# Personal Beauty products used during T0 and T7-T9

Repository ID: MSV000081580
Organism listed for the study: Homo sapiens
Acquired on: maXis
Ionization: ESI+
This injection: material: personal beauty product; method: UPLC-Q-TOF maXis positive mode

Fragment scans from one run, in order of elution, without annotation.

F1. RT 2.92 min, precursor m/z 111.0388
mass: 74.9721 87.0017 91.0284 96.0092 97.0299 98.0194 99.0119 99.8981 108.0195
relative abundance: 38 100 41 78 73 36 38 12 43

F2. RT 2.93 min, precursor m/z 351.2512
mass: 89.0600 115.0109 142.1008 215.0902 223.1590 274.9197 293.1642 302.3402 317.2169 321.0631 321.2306 331.2123 332.2769 351.2522
relative abundance: 29 29 25 18 26 22 24 3 21 17 20 17 15 100

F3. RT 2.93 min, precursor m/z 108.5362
mass: 87.0008 88.0218 97.5122 98.0141 98.5113 98.7292
relative abundance: 21 19 22 28 100 6

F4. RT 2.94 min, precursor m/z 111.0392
mass: 78.0025 87.0045 88.0227 96.0064 97.0181 98.8655 99.0133 100.0273 107.0354
relative abundance: 26 45 23 25 21 10 100 6 11

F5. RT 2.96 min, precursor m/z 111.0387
mass: 79.0171 79.0489 87.0015 88.0199 94.0067 96.0085 97.0906 99.0156 107.0230 111.0396
relative abundance: 25 7 9 23 12 34 6 100 26 17

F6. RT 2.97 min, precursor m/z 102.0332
mass: 79.0170 84.9583 88.0237 91.0105 95.9752 97.0240 100.0293
relative abundance: 37 18 100 21 7 13 15

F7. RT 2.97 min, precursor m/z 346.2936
mass: 125.0316 131.1056 156.9792 165.1021 195.0622 199.1697 199.2023 200.1706 206.0781 231.0892 258.9956 259.0180 269.9191 275.1471 289.1815 301.1936 301.2591 305.0598 305.1049 317.1318 327.2048
relative abundance: 21 19 16 21 23 100 24 22 13 23 25 8 14 17 21 4 13 16 9 18 3

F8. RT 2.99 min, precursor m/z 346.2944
mass: 113.1106 114.1002 118.9781 179.0113 199.1671 200.1799 239.1304 242.9917 244.1366 263.0233 271.9710 288.0874 301.0109 303.0493 321.1237 329.2579
relative abundance: 18 19 12 14 100 17 20 17 23 19 24 12 19 16 15 19

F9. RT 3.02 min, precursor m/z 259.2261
mass: 100.1229 127.0741 159.8242 160.1184 183.1714 189.1284 190.0172 191.0600 201.1812 228.1433
relative abundance: 26 28 24 25 100 82 30 21 73 22

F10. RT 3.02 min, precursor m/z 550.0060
mass: 140.9949 151.9760 155.9822 183.1795 227.9674 259.9983 263.0267 293.1747 293.2087 320.0348 325.1479 337.2056 339.9381 361.0875 377.0238 386.2318 388.9911 415.0970 415.1253 424.8215 451.9489 461.0214 464.1341 488.1164 489.1667 505.9236 510.0010 526.4784 526.9908 531.3201 531.5034 532.0215 537.9946 538.5297 540.5199 543.0372
relative abundance: 50 25 61 32 51 52 44 26 41 28 41 53 44 52 54 31 23 26 26 43 41 31 33 34 18 32 22 41 100 41 57 24 42 41 49 27

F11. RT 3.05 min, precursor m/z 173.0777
mass: 87.0436 101.0560 113.0959 114.0939 131.0398 148.9765 154.9708 155.1062 168.9975 171.0610 173.0810
relative abundance: 28 28 38 32 7 38 26 37 35 30 100

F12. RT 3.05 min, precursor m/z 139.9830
mass: 85.0299 97.0672 113.9644 116.9695 118.0130 121.9698 129.0358 131.9745 139.9805
relative abundance: 48 25 50 85 65 18 63 52 100

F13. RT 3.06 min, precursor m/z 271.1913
mass: 97.0652 110.0219 121.0821 122.0180 125.0940 145.1217 150.9850 153.1940 155.1416 172.9878 193.9285 200.1597 225.1206 229.2587 240.1461 246.2909 247.1434 255.1709 255.2153 257.9156 259.1239 259.8668 260.2163 260.3285 271.1935
relative abundance: 29 42 31 39 41 33 30 18 23 27 53 12 28 58 31 10 31 37 28 39 26 14 8 12 100

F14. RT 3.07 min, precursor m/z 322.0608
mass: 115.1133 154.1502 207.1156 208.0293 225.0371 225.2220 229.1985 232.0030 232.9305 263.0203 263.1105 267.0171 270.0533 277.0898 281.0285 282.2028 293.1678 296.9960 297.9046 299.0490 300.0495 317.0507 319.0255 319.2563 319.6863 322.0615
relative abundance: 48 6 40 24 27 31 36 25 48 28 38 29 19 38 20 33 27 14 36 100 27 41 30 13 15 32

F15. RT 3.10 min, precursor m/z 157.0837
mass: 129.0673 139.9619 157.0814
relative abundance: 23 17 100

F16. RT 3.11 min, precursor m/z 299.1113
mass: 99.0436 107.0828 109.1042 111.0419 112.0497 129.0561 135.0772 135.0833 135.0906 139.0181 144.9422 161.1010 165.0738 171.0402 181.0360 182.9052 189.1215 211.1723 221.1680 225.0759 241.1979 257.0130 257.1436 257.2552 265.1817 275.9197 283.1689 284.1734 297.2416 299.1151
relative abundance: 30 32 25 27 23 31 33 21 39 20 10 31 25 26 35 15 34 23 14 26 18 29 18 20 19 20 22 27 25 100

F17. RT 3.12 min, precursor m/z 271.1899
mass: 88.9757 140.9940 153.0342 159.1389 159.1915 163.0346 165.1534 171.0766 179.0115 192.0671 213.0166 225.1266 226.1389 230.0873 230.2110 235.0959 253.2090 255.1265 255.1690 271.1879
relative abundance: 11 20 28 14 4 19 20 34 13 27 20 15 16 26 26 22 13 27 28 100

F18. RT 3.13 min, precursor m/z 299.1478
mass: 107.0874 111.0461 112.0455 119.0823 129.0510 130.0551 131.0330 135.0793 147.0694 157.1413 160.0555 165.0704 165.1023 180.2050 189.1276 199.1682 211.0596 215.0554 220.0755 237.1334 239.2343 240.1369 248.1665 257.2420 258.2606 258.9064 265.1561 275.1541 277.1263 280.2260 284.2236 297.2320 297.2379
relative abundance: 29 59 35 30 29 28 20 100 23 27 43 38 26 40 27 24 21 14 25 36 46 21 10 44 32 16 30 25 22 24 15 29 24

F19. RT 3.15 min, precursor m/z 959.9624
mass: 168.0375 339.0810 440.8727 450.8802 525.9904 541.8703 558.9730 570.8516 591.6714 603.3633 604.0911 637.0613 648.1835 668.2941 685.1063 689.8027 713.9449 723.2068 789.9855 833.9979 876.4939 897.1014 901.4893 956.5267 958.0459 958.2798 959.9546
relative abundance: 38 15 19 34 22 19 32 24 24 20 32 18 14 15 24 11 17 43 29 31 4 32 22 21 25 11 100

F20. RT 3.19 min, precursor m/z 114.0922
mass: 113.0706 114.0922
relative abundance: 40 100

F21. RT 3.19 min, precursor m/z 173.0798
mass: 88.0126 130.9693 149.9372 150.0127 158.0248 161.0304 163.0372 173.0809
relative abundance: 42 42 45 100 54 44 36 79

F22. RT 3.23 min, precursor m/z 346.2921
mass: 113.1001 116.9614 182.9992 185.1164 191.0572 199.1669 200.1771 214.8804 244.8112 245.1099 245.1940 253.1456 259.0503 277.1494 301.9603 304.1406 313.1020 329.2617
relative abundance: 35 35 31 22 26 100 49 28 27 16 49 12 45 25 20 38 19 27

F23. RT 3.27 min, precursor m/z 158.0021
mass: 106.9894 116.9743 121.1040 125.0051 129.1238 147.0295 153.0488
relative abundance: 100 54 64 38 37 53 38

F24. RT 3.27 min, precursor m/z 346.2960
mass: 90.9764 113.0958 130.1288 173.0035 184.1709 199.1668 200.1766 201.1735 243.1530 266.0142 275.1441 280.1460 287.9458 295.8869 307.1052 313.2005 327.2123 327.9823 343.0791
relative abundance: 16 20 13 18 32 100 18 12 18 10 18 16 5 23 22 18 21 18 16

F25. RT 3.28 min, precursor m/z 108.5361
mass: 77.9991 87.0018 90.9442 96.0052
relative abundance: 64 73 51 100

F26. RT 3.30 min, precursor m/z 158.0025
mass: 106.9910 113.0578 125.0008 136.0246 142.9766 143.0218 147.0342 152.9971 158.0041
relative abundance: 34 34 37 41 38 39 39 27 100

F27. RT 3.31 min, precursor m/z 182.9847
mass: 83.0851 97.9744 122.9310 124.0378 132.9697 138.0819 141.9514 151.0143 159.9733 160.9646 161.0605 161.9270 172.0816
relative abundance: 45 45 32 44 29 58 34 66 100 32 31 29 48

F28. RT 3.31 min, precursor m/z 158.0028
mass: 78.9959 93.0607 106.9893 107.0868 116.9785 125.0022 158.0010
relative abundance: 18 64 100 18 46 84 88

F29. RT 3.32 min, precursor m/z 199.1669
mass: 113.0958 113.9834 114.9789 116.9699 117.9286 128.1204 128.9476 139.9195 156.9752 157.0813 157.1536 157.9996 158.0196 158.9581 159.9573 174.9829 176.0129 188.1063 199.1674
relative abundance: 33 21 12 24 14 23 19 22 32 27 35 22 26 18 29 24 28 27 100

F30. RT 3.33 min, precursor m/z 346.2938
mass: 97.0044 113.0937 133.0087 174.0377 184.1789 199.1692 200.1711 207.0239 239.1241 243.1032 252.8924 258.0239 258.8932 261.0505 267.1955 275.1570 281.0149 289.1579 300.1285 301.0694 318.1877 328.1657 329.1965 329.2542 331.1978 343.1893
relative abundance: 36 43 46 23 49 100 39 44 33 41 27 35 24 44 35 24 37 33 38 31 33 29 77 33 31 31
